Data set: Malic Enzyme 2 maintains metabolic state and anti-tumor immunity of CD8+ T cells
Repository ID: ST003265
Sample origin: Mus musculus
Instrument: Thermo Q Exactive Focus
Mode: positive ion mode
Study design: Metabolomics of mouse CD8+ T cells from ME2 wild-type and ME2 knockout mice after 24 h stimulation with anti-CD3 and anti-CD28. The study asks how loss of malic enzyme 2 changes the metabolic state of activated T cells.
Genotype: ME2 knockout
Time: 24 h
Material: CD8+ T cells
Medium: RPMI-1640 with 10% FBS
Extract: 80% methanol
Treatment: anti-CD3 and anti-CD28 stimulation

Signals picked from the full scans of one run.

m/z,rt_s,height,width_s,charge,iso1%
266.172,149,1.2e6,5,-,-
822.624,149,1.2e6,5,1,43
149.132,149,1.1e6,6,-,-
131.085,149,1.1e6,6,-,-
237.185,149,1.0e6,6,-,-
128.107,149,1.0e6,5,-,-
272.222,149,9.6e5,7,-,-
483.381,149,6.9e5,5,1,38
105.070,149,6.8e5,5,-,-
333.169,149,6.3e5,5,-,-
118.065,149,6.1e5,3,-,-
142.123,149,5.3e5,5,-,-
321.315,149,5.3e5,7,-,-
572.358,149,4.8e5,6,-,-
392.254,149,4.6e5,6,-,-
97.101,149,4.4e5,5,-,-
793.627,149,4.2e5,5,1,54
79.054,149,4.1e5,14,-,-
183.174,149,4.1e5,5,-,-
201.164,149,3.8e5,13,-,-
236.201,149,3.8e5,5,-,-
219.174,149,3.6e5,7,-,-
98.073,149,3.5e5,5,-,-
123.080,149,2.8e5,29,-,-
203.179,149,2.8e5,8,-,-
221.190,149,2.7e5,22,-,-
72.044,149,2.7e5,7,-,-
151.148,149,2.7e5,7,-,-
366.373,149,2.6e5,6,-,-
165.127,149,2.5e5,7,-,-
247.133,149,2.5e5,7,-,-
169.086,149,2.5e5,5,-,-
284.295,149,2.3e5,14,-,-
86.060,149,2.3e5,11,-,-
199.169,149,2.2e5,8,-,-
242.175,149,2.0e5,5,-,-
322.318,149,2.0e5,5,-,-
104.107,150,2.3e6,32,-,-
467.279,150,1.8e6,7,1,41
319.190,150,1.8e6,5,1,17
227.164,150,1.7e6,6,1,19
368.316,150,1.7e6,5,1,21
170.154,150,1.5e6,5,-,-
107.085,150,1.3e6,24,-,-
192.151,150,1.1e6,6,1,17
431.384,150,1.1e6,6,1,21
386.326,150,1.1e6,6,-,-
229.180,150,1.1e6,5,-,-
114.091,150,1.0e6,8,-,-
111.080,150,1.0e6,5,-,-
121.101,150,1.0e6,5,-,-
199.193,150,9.8e5,6,-,-
153.091,150,9.5e5,6,-,-
180.175,150,8.4e5,6,-,-
93.070,150,8.2e5,7,-,-
127.075,150,7.4e5,7,-,-
147.117,150,7.1e5,6,-,-
362.303,150,6.8e5,6,-,-
227.187,150,6.0e5,6,-,-
85.065,150,5.9e5,6,-,-
125.096,150,5.9e5,7,-,-
97.065,150,5.8e5,7,-,-
83.085,150,5.5e5,6,-,-
156.138,150,5.3e5,6,-,-
135.117,150,5.1e5,11,-,-
109.622,150,4.9e5,5,-,-
123.117,150,4.8e5,9,-,-
99.080,150,4.7e5,3,-,-
529.253,150,4.7e5,3,-,-
238.216,150,4.7e5,5,-,-
249.185,150,4.6e5,5,-,-
221.117,150,4.5e5,5,-,-
350.305,150,3.9e5,13,-,-
210.185,150,3.7e5,27,-,-
126.091,150,3.6e5,5,-,-
121.323,150,3.6e5,6,-,-
184.169,150,3.5e5,5,-,-
526.246,150,3.4e5,5,-,-
432.295,150,3.0e5,6,-,-
167.107,150,2.9e5,4,-,-
153.127,150,2.9e5,5,-,-
406.292,150,2.9e5,5,-,-
109.734,150,2.7e5,5,-,-
227.177,150,2.6e5,4,-,-
240.196,150,2.6e5,6,-,-
190.159,150,2.6e5,10,-,-
312.326,150,2.6e5,9,-,-
129.091,150,2.5e5,5,-,-
187.112,150,2.4e5,7,-,-
102.091,150,2.3e5,99,-,-
516.331,150,2.3e5,6,-,-
125.579,150,2.0e5,4,-,-
795.409,150,1.9e5,5,-,-
419.352,150,1.8e5,5,-,-
259.190,150,1.8e5,9,-,-
179.143,150,1.8e5,5,-,-
844.606,150,1.8e5,5,-,-
239.200,150,1.7e5,4,-,-
351.180,151,1.9e6,7,1,28
584.394,151,7.9e5,7,1,33
266.211,151,5.3e5,5,-,-
268.227,151,4.0e5,21,-,-
334.310,151,3.8e5,8,-,-
340.321,151,3.3e5,9,-,-
147.080,151,3.1e5,18,-,-
165.164,151,2.8e5,5,-,-
304.300,151,2.0e5,118,-,-
395.222,151,1.8e5,5,-,-
301.180,151,1.4e5,5,-,-
398.241,152,1.8e6,6,1,17
354.336,152,1.1e6,6,1,29
434.312,152,1.0e6,5,1,21
414.215,152,6.8e5,18,-,-
768.538,152,5.0e5,4,-,-
335.294,152,4.2e5,5,-,-
109.065,152,3.4e5,12,-,-
394.270,152,3.3e5,19,-,-
100.076,152,3.2e5,8,-,-
212.201,152,2.1e5,5,-,-
401.341,152,2.0e5,6,-,-
141.091,152,2.0e5,9,-,-
145.985,152,1.6e5,9,-,-
502.161,152,1.6e5,5,-,-
155.107,152,1.6e5,8,-,-
107.967,153,6.3e5,5,-,-
592.249,153,5.7e5,5,-,-
445.212,153,5.2e5,5,-,-
505.411,153,3.4e5,7,-,-
397.269,153,2.8e5,27,-,-
303.289,153,2.2e5,5,-,-
449.348,153,2.1e5,13,-,-
275.258,153,1.8e5,5,-,-
336.326,153,2.1e6,8,1,24
223.063,153,7.4e5,5,-,-
163.039,153,6.4e5,7,-,-
319.284,153,6.3e5,6,-,-
328.321,153,5.3e5,6,-,-
336.311,153,5.0e5,6,-,-
408.368,153,4.3e5,5,-,-
295.201,153,3.0e5,5,-,-
310.310,153,2.5e5,6,-,-
379.237,154,1.9e6,5,1,24
400.305,154,6.2e5,5,1,30
380.337,154,5.3e5,8,-,-
452.394,154,5.3e5,5,-,-
256.263,154,4.1e5,20,-,-
356.279,154,3.3e5,4,-,-
429.227,154,3.1e5,4,-,-
133.102,155,1.4e6,7,-,-
300.289,155,1.3e6,5,1,18
279.122,155,7.4e5,5,-,-
111.044,155,6.2e5,5,-,-
363.310,155,5.1e5,5,-,-
458.347,155,4.6e5,5,-,-
446.254,155,3.9e5,6,-,-
319.299,155,3.7e5,12,-,-
103.054,155,3.3e5,8,-,-
466.298,155,3.3e5,7,-,-
752.545,155,2.7e5,13,-,-
177.113,155,2.4e5,6,-,-
229.194,155,2.0e5,33,-,-
91.054,156,2.2e6,24,1,10
94.049,156,1.9e6,4,-,-
147.065,156,1.6e6,5,-,-
444.331,156,1.4e6,5,1,35
129.055,156,1.2e6,5,-,-
263.128,156,1.2e6,5,-,-
133.065,156,1.0e6,6,-,-
94.161,156,9.5e5,5,-,-
103.803,156,9.0e5,5,-,-
118.065,156,8.6e5,23,-,-
424.363,156,8.3e5,6,-,-
496.421,156,8.0e5,4,-,-
936.375,156,7.4e5,5,-,-
277.107,156,7.0e5,6,-,-
502.374,156,6.7e5,6,-,-
104.062,156,5.1e5,7,-,-
85.028,156,5.0e5,20,-,-
455.174,156,4.8e5,5,-,-
100.112,156,4.3e5,29,-,-
459.175,156,4.3e5,6,-,-
108.060,156,3.9e5,5,-,-
217.122,156,3.5e5,21,-,-
103.802,156,3.2e5,8,-,-
203.107,156,2.8e5,6,-,-
501.285,156,2.7e5,6,-,-
101.836,156,2.6e5,5,-,-
94.600,156,2.6e5,6,-,-
106.065,156,2.1e5,17,-,-
800.530,157,1.7e6,16,1,43
867.372,157,1.5e6,5,-,-
822.513,157,6.7e5,14,1,58
352.306,157,6.3e5,4,-,-
127.039,157,4.5e5,5,-,-
827.470,157,4.3e5,10,-,-
199.112,157,3.3e5,7,-,-
249.206,157,3.0e5,4,-,-
133.066,157,2.9e5,6,-,-
938.452,157,2.8e5,23,-,-
87.044,157,2.5e5,29,-,-
407.336,157,2.4e5,8,-,-
173.096,157,2.4e5,11,-,-
256.227,158,2.1e6,18,1,17
146.980,158,1.4e6,51,-,-
254.248,158,1.3e6,5,1,17
468.389,158,1.2e6,4,-,-
540.447,158,7.1e5,4,-,-
83.049,158,5.3e5,24,-,-
415.242,158,4.2e5,9,-,-
526.431,158,3.1e5,15,-,-
415.272,158,2.2e5,11,-,-
170.117,158,2.0e5,12,-,-
416.335,158,1.7e5,13,-,-
611.184,158,1.5e5,23,-,-
546.400,159,5.8e5,5,-,-
286.274,159,3.2e5,16,-,-
97.101,159,2.7e5,17,-,-
229.180,160,1.1e6,17,-,-
870.608,160,7.5e5,5,-,-
294.206,160,3.0e5,5,-,-
151.148,160,2.6e5,5,-,-
892.592,160,2.5e5,5,1,76
592.249,160,2.2e5,4,-,-
199.169,160,1.8e5,8,-,-
250.178,161,2.1e6,20,1,17
986.598,161,2.0e6,6,1,71
175.148,161,2.0e6,20,1,19
530.347,161,1.6e6,8,-,-
512.415,161,9.9e5,5,-,-
590.426,161,9.1e5,5,1,35
584.473,161,6.5e5,5,1,39
244.227,161,4.7e5,7,-,-
937.449,161,4.0e5,17,-,-
992.557,161,3.9e5,5,-,-
502.292,161,3.5e5,6,-,-
399.244,161,3.3e5,11,-,-
545.349,161,3.1e5,5,-,-
570.457,161,2.5e5,15,-,-
440.358,161,2.4e5,9,-,-
614.442,161,2.1e5,5,-,-
217.107,161,1.8e5,6,-,-
121.323,161,1.5e5,5,-,-
628.499,162,7.6e5,4,-,-
290.284,162,4.5e5,5,-,-
445.383,162,3.5e5,13,-,-
101.836,162,3.3e5,11,-,-
408.368,162,2.6e5,8,-,-
101.947,162,2.2e5,15,-,-
172.105,162,2.1e5,5,-,-
378.238,162,2.0e5,5,-,-
446.216,162,1.7e5,5,-,-
335.185,162,1.6e5,9,-,-
99.080,162,1.6e5,5,-,-
556.441,163,9.3e5,5,1,40
634.452,163,8.0e5,12,-,-
421.317,163,7.4e5,19,-,-
400.305,163,5.7e5,7,-,-
121.101,163,4.1e5,15,-,-
364.342,163,2.5e5,5,-,-
437.373,163,1.8e6,14,1,36
98.071,163,9.4e5,4,-,-
415.235,163,8.5e5,10,-,-
672.525,163,6.2e5,12,1,53
415.245,163,3.6e5,6,-,-
124.087,163,3.5e5,10,-,-
295.201,163,2.5e5,17,-,-
179.143,163,2.5e5,16,-,-
518.311,163,2.5e5,24,-,-
317.215,163,2.4e5,4,-,-
174.185,163,2.3e5,17,-,-
145.101,163,2.1e5,27,-,-
275.258,163,2.1e5,6,-,-
239.200,163,1.9e5,13,-,-
439.199,164,1.3e6,15,-,-
678.479,164,7.7e5,8,1,41
184.169,164,4.5e5,16,-,-
528.410,164,3.1e5,11,-,-
459.355,164,2.8e5,14,-,-
352.183,164,2.6e5,11,-,-
99.044,164,2.5e5,10,-,-
513.419,164,2.4e5,7,-,-
658.510,164,2.1e5,7,-,-
921.475,165,2.1e6,17,1,56
133.101,165,1.9e6,3,-,-
232.190,165,1.1e6,5,-,-
415.188,165,9.7e5,14,-,-
600.468,165,9.0e5,13,-,-
455.165,165,7.3e5,24,-,-
716.551,165,6.6e5,4,-,-
936.375,165,4.8e5,13,-,-
469.392,165,3.2e5,18,-,-
427.305,165,2.8e5,12,-,-
536.285,165,2.1e5,6,-,-
847.472,165,2.1e5,5,-,-
501.284,165,1.9e5,11,-,-
422.321,165,1.6e5,16,-,-
215.106,165,1.5e5,8,-,-
94.272,165,1.4e5,9,-,-
644.494,166,1.0e6,10,1,27
722.505,166,6.0e5,10,1,50
94.161,166,6.0e5,12,-,-
117.070,166,4.6e5,18,-,-
432.213,166,4.1e5,15,-,-
431.094,166,3.5e5,11,-,-
258.243,166,3.5e5,9,-,-
131.162,166,3.4e5,26,-,-
869.375,166,3.4e5,15,-,-
73.829,166,3.4e5,5,-,-
768.537,166,3.4e5,13,-,-
283.145,166,3.3e5,11,-,-
702.535,166,3.1e5,7,-,-
462.276,166,3.1e5,16,-,-
471.379,166,3.0e5,14,-,-
850.454,166,2.7e5,12,-,-
81.033,166,2.5e5,10,-,-
104.054,166,2.4e5,13,-,-
432.358,166,2.1e5,10,-,-
153.127,166,2.0e5,9,-,-
151.075,166,1.9e5,6,-,-
230.183,166,1.8e5,12,-,-
416.097,166,1.8e5,14,-,-
196.169,166,1.8e5,5,-,-
264.131,166,1.6e5,12,-,-
97.076,166,1.5e5,8,-,-
119.084,167,9.3e5,7,-,-
107.070,167,5.0e5,5,-,-
228.191,167,4.8e5,8,-,-
367.132,167,4.5e5,11,-,-
415.174,167,4.0e5,6,-,-
185.115,167,3.7e5,11,-,-
353.196,167,3.1e5,23,-,-
108.060,167,2.7e5,7,-,-
242.175,167,2.6e5,12,-,-
515.357,167,2.5e5,7,-,-
233.915,167,2.4e5,16,-,-
319.299,167,2.3e5,8,-,-
177.113,167,2.3e5,14,-,-
592.249,167,2.2e5,5,-,-
354.092,167,2.0e5,18,-,-
688.520,168,6.5e5,9,-,-
544.362,168,6.1e5,15,1,54
435.316,168,2.1e5,17,-,-
813.231,168,1.9e5,7,-,-
203.062,169,1.4e6,11,1,12
522.171,169,9.2e5,23,-,-
291.116,169,3.5e5,8,-,-
937.378,169,2.9e5,12,-,-
614.484,169,2.8e5,15,-,-
225.196,169,2.3e5,9,-,-
461.272,170,1.8e6,25,-,-
316.212,170,1.6e6,11,-,-
514.316,170,9.2e5,25,-,-
416.196,170,6.2e5,11,-,-
174.128,170,4.6e5,26,-,-
642.400,170,3.9e5,10,-,-
228.189,170,3.7e5,11,-,-
804.604,170,3.5e5,6,-,-
230.202,170,3.4e5,4,-,-
431.206,170,3.3e5,10,-,-
432.263,170,3.2e5,9,-,-
503.283,170,3.1e5,24,-,-
484.384,170,2.8e5,16,-,-
432.268,170,2.5e5,7,-,-
413.196,170,2.3e5,11,-,-
437.174,170,2.3e5,5,-,-
266.152,170,2.3e5,16,-,-
304.300,170,2.2e5,14,-,-
396.331,170,2.2e5,9,-,-
297.133,170,2.1e5,15,-,-
458.347,170,2.0e5,5,-,-
357.059,170,1.9e5,8,-,-
547.403,170,1.8e5,9,-,-
686.463,170,1.8e5,6,-,-
432.202,170,1.6e5,6,-,-
255.159,171,3.5e5,5,-,-
195.138,171,2.5e5,9,-,-
415.250,171,2.3e5,14,-,-
854.406,171,2.0e5,8,-,-
389.306,171,1.6e5,5,-,-
115.054,171,1.3e5,6,-,-
99.080,171,1.2e5,9,-,-
197.154,172,3.3e5,8,-,-
523.174,172,2.9e5,16,-,-
689.524,172,2.6e5,8,-,-
102.091,172,2.4e5,15,-,-
101.060,172,2.3e5,18,-,-
786.520,172,1.7e5,6,-,-
215.164,172,1.5e5,14,-,-
867.371,173,1.8e6,15,1,56
502.280,173,9.4e5,17,-,-
776.575,173,4.7e5,9,-,-
423.358,173,4.7e5,13,-,-
572.436,173,3.4e5,12,-,-
317.215,173,2.6e5,9,-,-
236.162,173,2.2e5,15,-,-
233.194,173,1.9e5,14,-,-
91.054,174,1.2e6,5,-,-
660.489,174,3.1e5,8,-,-
848.630,174,2.8e5,6,-,-
286.249,174,2.6e5,16,-,-
